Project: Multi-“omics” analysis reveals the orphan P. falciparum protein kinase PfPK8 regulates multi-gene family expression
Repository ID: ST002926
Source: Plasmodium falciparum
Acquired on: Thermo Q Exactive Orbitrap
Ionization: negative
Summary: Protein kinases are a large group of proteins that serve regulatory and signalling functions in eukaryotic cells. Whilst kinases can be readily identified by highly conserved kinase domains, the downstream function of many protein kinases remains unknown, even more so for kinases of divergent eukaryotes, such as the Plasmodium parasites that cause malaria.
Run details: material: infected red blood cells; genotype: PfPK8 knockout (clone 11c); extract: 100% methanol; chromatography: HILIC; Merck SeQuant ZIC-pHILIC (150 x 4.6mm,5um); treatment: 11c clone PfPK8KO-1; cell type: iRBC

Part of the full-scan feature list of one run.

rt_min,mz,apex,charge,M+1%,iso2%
0.35,112.986,1.1e7,-,-,-
1.56,112.986,1.1e7,-,-,-
1.93,112.986,1.1e7,-,-,-
2.69,112.986,1.0e7,-,-,-
2.87,112.986,1.1e7,-,-,-
2.98,112.986,1.1e7,-,-,-
3.10,112.986,1.1e7,-,-,-
3.25,112.986,1.0e7,-,-,-
3.59,112.986,1.2e7,-,-,-
3.60,767.487,3.0e6,1,43,-
3.60,793.503,1.7e6,1,44,-
3.60,823.548,1.2e6,-,-,-
3.62,773.534,2.2e7,1,46,-
3.62,771.518,1.6e7,1,47,-
3.62,745.503,1.2e7,1,45,-
3.62,769.503,9.4e6,1,47,-
3.62,795.518,4.8e6,1,49,-
3.62,797.533,2.9e6,1,45,-
3.62,821.533,1.3e6,1,60,-
3.62,85.950,1.0e6,-,-,-
3.62,85.727,7.6e5,-,-,-
3.65,743.488,5.0e6,1,48,-
3.65,733.503,1.4e6,1,42,-
3.65,750.528,6.0e5,-,-,-
3.70,747.518,2.8e7,1,41,11
3.70,759.517,1.7e6,-,-,-
3.70,719.487,1.6e6,1,42,-
3.70,85.951,1.1e6,-,-,-
3.70,762.536,9.1e5,1,27,-
3.70,757.501,7.6e5,-,-,-
3.70,824.552,6.1e5,-,-,-
3.71,460.297,6.2e5,2,71,-
3.73,403.753,9.2e5,2,47,-
3.74,810.529,8.3e6,1,48,23
3.74,786.529,8.0e6,1,47,-
3.74,775.547,7.9e6,1,41,11
3.74,784.514,5.3e6,1,50,-
3.74,808.514,3.9e6,1,49,-
3.74,834.529,3.5e6,-,-,-
3.74,761.529,2.1e6,-,-,-
3.74,404.761,2.0e6,1,23,-
3.74,321.211,1.6e6,1,23,-
3.74,885.549,1.6e6,-,-,-
3.74,837.547,1.6e6,-,-,-
3.74,883.535,1.5e6,1,63,-
3.74,833.518,1.2e6,-,-,-
3.74,857.519,9.9e5,1,53,-
3.74,911.566,9.5e5,-,-,-
3.74,806.499,7.9e5,1,74,-
3.74,832.511,6.7e5,-,-,-
3.74,465.305,6.4e5,1,46,-
3.76,112.986,1.4e7,-,-,-
3.76,835.534,3.9e6,-,-,-
3.76,859.535,2.6e6,1,51,-
3.76,325.184,2.4e6,1,22,-
3.76,782.499,2.0e6,1,49,-
3.76,416.761,8.5e5,2,47,-
3.77,339.200,1.3e6,1,28,-
3.77,393.769,1.2e6,2,49,-
3.79,836.542,3.7e6,-,-,-
3.79,311.169,2.4e6,1,20,-
3.79,392.761,2.2e6,2,50,-
3.79,265.148,1.4e6,1,20,-
3.79,405.263,1.2e6,2,39,-
3.79,297.153,7.5e5,1,20,-
3.79,417.769,7.4e5,-,-,-
3.79,838.555,6.7e5,-,-,-
3.81,861.550,3.8e6,1,48,-
3.81,760.515,2.9e6,-,-,-
3.81,758.500,1.3e6,-,-,-
3.81,391.753,1.1e6,-,-,-
3.81,790.540,7.2e5,-,-,-
3.81,379.753,6.7e5,2,44,-
3.81,831.503,6.3e5,-,-,-
3.82,673.482,6.7e5,1,34,-
3.82,283.231,5.9e5,-,-,-
3.84,886.553,7.5e5,1,68,-
3.85,788.544,4.7e6,1,43,-
3.85,863.565,3.1e6,1,49,-
3.85,329.249,2.3e6,1,26,-
3.85,309.280,5.8e5,-,-,-
3.87,311.296,2.9e6,1,25,-
3.87,283.297,1.1e6,-,-,-
3.87,281.281,9.8e5,-,-,-
3.87,297.280,8.9e5,-,-,-
3.87,295.264,5.9e5,1,19,-
3.88,283.290,7.0e5,-,-,-
3.88,281.275,6.4e5,-,-,-
3.90,224.028,7.6e5,-,-,-
3.91,283.264,6.4e7,1,19,2
3.91,281.249,6.0e7,1,19,-
3.91,303.233,2.3e6,-,-,-
3.91,305.249,1.4e6,1,29,-
3.91,301.218,1.0e6,1,21,-
3.91,509.289,9.2e5,1,35,-
3.93,279.233,9.4e6,1,20,-
3.93,269.249,5.6e6,1,21,-
3.93,511.304,2.0e6,1,27,-
3.93,329.270,8.0e5,-,-,-
3.93,327.254,7.6e5,1,25,-
